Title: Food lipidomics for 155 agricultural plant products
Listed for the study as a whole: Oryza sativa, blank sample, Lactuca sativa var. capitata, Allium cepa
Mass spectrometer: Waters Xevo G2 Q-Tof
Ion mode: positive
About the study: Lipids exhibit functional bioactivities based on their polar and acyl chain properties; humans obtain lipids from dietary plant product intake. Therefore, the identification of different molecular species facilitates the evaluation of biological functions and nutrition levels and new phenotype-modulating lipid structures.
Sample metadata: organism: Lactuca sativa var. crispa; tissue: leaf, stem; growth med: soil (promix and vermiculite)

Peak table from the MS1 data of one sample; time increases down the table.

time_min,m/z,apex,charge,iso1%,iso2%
7.52,1464.957,7.5e2,-,-,-
7.52,673.482,5.5e2,-,-,-
7.52,595.492,4.5e2,-,-,-
7.52,553.579,4.1e2,-,-,-
7.52,767.667,4.0e2,-,-,-
7.52,898.541,3.5e2,-,-,-
7.52,671.464,3.4e2,-,-,-
7.54,552.566,7.9e2,-,-,-
7.54,994.856,6.8e2,-,-,-
7.54,444.379,6.0e2,-,-,-
7.54,745.585,4.3e2,-,-,-
7.55,582.451,7.2e2,-,-,-
7.55,1109.918,6.6e2,-,-,-
7.55,603.554,6.0e2,-,-,-
7.55,485.386,5.8e2,-,-,-
7.55,589.594,5.3e2,1,56,-
7.55,845.703,3.4e2,-,-,-
7.56,712.484,1.2e3,-,-,-
7.56,758.567,1.1e3,-,-,-
7.56,783.649,9.7e2,-,-,-
7.56,559.543,8.7e2,-,-,-
7.56,907.520,5.3e2,-,-,-
7.56,597.487,3.6e2,-,-,-
7.57,1108.889,1.7e3,-,-,-
7.57,551.422,1.4e3,1,49,-
7.57,580.599,1.3e3,-,-,-
7.57,716.518,9.5e2,-,-,-
7.57,603.581,5.3e2,-,-,-
7.57,543.494,4.9e2,-,-,-
7.57,883.732,4.6e2,-,-,-
7.57,536.336,3.9e2,-,-,-
7.57,1134.887,3.8e2,-,-,-
7.57,129.103,3.6e2,-,-,-
7.57,784.571,3.3e2,-,-,-
7.59,1181.781,1.4e3,1,77,36
7.59,190.961,9.2e2,-,-,-
7.59,335.274,8.9e2,-,-,-
7.59,697.466,5.8e2,-,-,-
7.59,167.036,5.3e2,-,-,-
7.59,693.451,5.2e2,-,-,-
7.59,325.292,4.9e2,-,-,-
7.59,1464.976,4.6e2,1,81,-
7.59,580.420,4.3e2,-,-,-
7.59,760.570,3.5e2,-,-,-
7.59,689.493,3.1e2,-,-,-
7.59,171.150,2.9e2,-,-,-
7.60,872.565,1.4e3,-,-,-
7.60,445.377,1.1e3,-,-,-
7.60,1179.775,9.7e2,-,-,-
7.60,707.645,7.3e2,-,-,-
7.60,872.715,6.4e2,-,-,-
7.60,713.503,5.8e2,-,-,-
7.60,543.483,5.2e2,-,-,-
7.60,621.609,5.2e2,-,-,-
7.60,1467.013,4.6e2,-,-,-
7.60,552.410,2.9e2,-,-,-
7.62,147.936,1.4e3,-,-,-
7.62,444.372,1.2e3,-,-,-
7.62,188.959,1.1e3,-,-,-
7.62,177.165,8.1e2,-,-,-
7.62,890.533,7.1e2,-,-,-
7.62,695.462,5.0e2,-,-,-
7.62,591.565,4.9e2,-,-,-
7.62,410.387,4.8e2,-,-,-
7.62,643.438,4.3e2,-,-,-
7.62,392.284,4.3e2,-,-,-
7.62,792.711,3.9e2,-,-,-
7.62,755.692,3.6e2,-,-,-
7.62,793.704,3.4e2,-,-,-
7.63,654.613,1.7e3,1,42,-
7.63,929.805,1.1e3,-,-,-
7.63,764.631,1.0e3,-,-,-
7.63,147.933,9.6e2,-,-,-
7.63,203.181,9.4e2,-,-,-
7.63,759.569,6.4e2,-,-,-
7.63,891.061,6.2e2,-,-,-
7.63,747.591,6.1e2,-,-,-
7.63,1469.019,6.0e2,-,-,-
7.63,596.493,5.2e2,-,-,-
7.65,872.580,1.3e3,-,-,-
7.65,890.041,8.6e2,2,83,-
7.65,629.579,6.7e2,-,-,-
7.65,985.806,4.1e2,-,-,-
7.65,891.559,3.2e2,-,-,-
7.68,149.927,7.1e2,-,-,-
7.68,939.771,4.9e2,-,-,-
7.72,894.544,7.4e2,1,48,-
7.72,710.475,3.5e2,-,-,-
7.75,898.749,9.3e2,-,-,-
7.75,831.713,6.1e2,-,-,-
7.75,149.027,4.7e2,-,-,-
7.75,1160.924,3.3e2,-,-,-
7.77,930.798,1.2e3,-,-,-
7.77,942.825,6.1e2,-,-,-
7.77,338.342,2.8e2,-,-,-
7.78,818.725,8.6e2,-,-,-
7.78,591.558,6.4e2,-,-,-
7.78,1038.891,4.3e2,-,-,-
7.81,886.779,6.0e2,1,72,-
7.81,599.483,3.9e2,-,-,-
7.81,783.569,3.6e2,-,-,-
7.83,712.490,1.1e3,-,-,-
7.83,716.517,9.0e2,-,-,-
7.83,889.548,7.3e2,2,151,-
7.83,890.562,4.8e2,-,-,-
7.83,592.572,3.6e2,-,-,-
7.83,410.385,3.3e2,-,-,-
7.85,151.076,1.5e3,-,-,-
7.85,788.585,1.1e3,-,-,-
7.85,883.742,7.4e2,-,-,-
7.85,177.163,6.8e2,-,-,-
7.85,766.442,4.7e2,-,-,-
7.85,163.149,4.3e2,-,-,-
7.85,709.664,4.3e2,-,-,-
7.85,780.547,4.3e2,-,-,-
7.85,796.698,4.0e2,-,-,-
7.88,708.651,1.5e3,-,-,-
7.88,794.705,1.4e3,-,-,-
7.88,1037.872,7.2e2,-,-,-
7.88,909.760,5.2e2,-,-,-
7.88,688.511,5.0e2,-,-,-
7.88,806.539,4.4e2,-,-,-
7.88,657.612,4.2e2,-,-,-
7.90,908.774,8.7e2,-,-,-
7.90,553.444,4.7e2,-,-,-
7.90,429.378,3.0e2,-,-,-
7.92,891.684,1.5e3,-,-,-
7.92,987.826,1.4e3,-,-,-
7.92,874.790,1.0e3,-,-,-
7.94,986.844,1.6e3,-,-,-
7.94,1136.932,1.1e3,-,-,-
7.94,111.093,4.5e2,-,-,-
7.96,940.812,1.7e3,1,85,-
7.96,1012.858,1.0e3,-,-,-
7.96,910.782,9.5e2,-,-,-
7.96,1014.871,7.1e2,-,-,-
7.96,896.499,4.8e2,-,-,-
7.96,784.557,4.3e2,1,39,-
7.96,1038.859,3.7e2,-,-,-
7.98,1026.858,1.1e3,-,-,-
7.98,715.511,8.9e2,-,-,-
7.98,169.135,6.4e2,-,-,-
7.98,898.563,4.8e2,2,98,-
7.98,971.843,4.6e2,-,-,-
7.98,834.761,4.1e2,-,-,-
7.98,889.533,3.8e2,-,-,-
7.98,831.784,3.1e2,-,-,-
7.98,874.811,2.9e2,-,-,-
7.99,925.803,1.5e3,1,52,-
7.99,794.721,1.4e3,1,69,-
7.99,918.700,4.7e2,-,-,-
8.01,829.711,1.1e3,-,-,-
8.01,957.816,8.7e2,-,-,-
8.01,783.735,5.0e2,-,-,-
8.01,949.773,4.6e2,-,-,-
8.01,756.554,3.9e2,-,-,-
8.04,782.720,1.6e3,-,-,-
8.04,1175.336,1.0e3,-,-,-
8.04,170.130,9.2e2,-,-,-
8.04,692.500,5.5e2,-,-,-
8.04,1137.300,3.2e2,-,-,-
8.04,392.287,3.1e2,-,-,-
8.06,695.463,9.6e2,-,-,-
8.06,171.145,6.1e2,-,-,-
8.06,646.648,5.3e2,-,-,-
8.06,183.150,5.1e2,-,-,-
8.06,697.482,4.9e2,-,-,-
8.08,808.552,7.0e2,-,-,-
8.08,149.027,6.2e2,-,-,-
8.08,958.831,4.1e2,-,-,-
8.10,783.721,7.0e2,-,-,-
8.10,673.479,4.3e2,-,-,-
8.10,894.533,3.9e2,-,-,-
8.11,716.508,4.8e2,-,-,-
8.11,849.756,3.8e2,-,-,-
8.11,699.641,3.7e2,-,-,-
8.11,759.573,3.0e2,-,-,-
8.12,684.656,5.7e2,-,-,-
8.12,937.787,5.2e2,-,-,-
8.12,715.520,4.1e2,-,-,-
8.12,912.831,3.1e2,-,-,-
8.13,782.560,5.8e2,-,-,-
8.13,1070.354,4.8e2,-,-,-
8.13,862.783,3.0e2,-,-,-
8.13,871.563,1.7e3,-,-,-
8.13,149.024,7.7e2,-,-,-
8.13,149.933,7.4e2,-,-,-
8.13,810.742,6.2e2,-,-,-
8.13,964.803,4.9e2,-,-,-
8.13,1173.326,4.9e2,-,-,-
8.13,630.633,4.4e2,-,-,-
8.13,692.521,3.9e2,-,-,-
8.13,167.036,3.0e2,-,-,-
8.14,538.439,8.0e2,-,-,-
8.14,893.538,7.6e2,-,-,-
8.14,890.050,5.8e2,-,-,-
8.14,659.594,4.6e2,-,-,-
8.14,1069.357,4.5e2,-,-,-
8.14,771.535,4.3e2,-,-,-
8.14,696.467,2.8e2,-,-,-
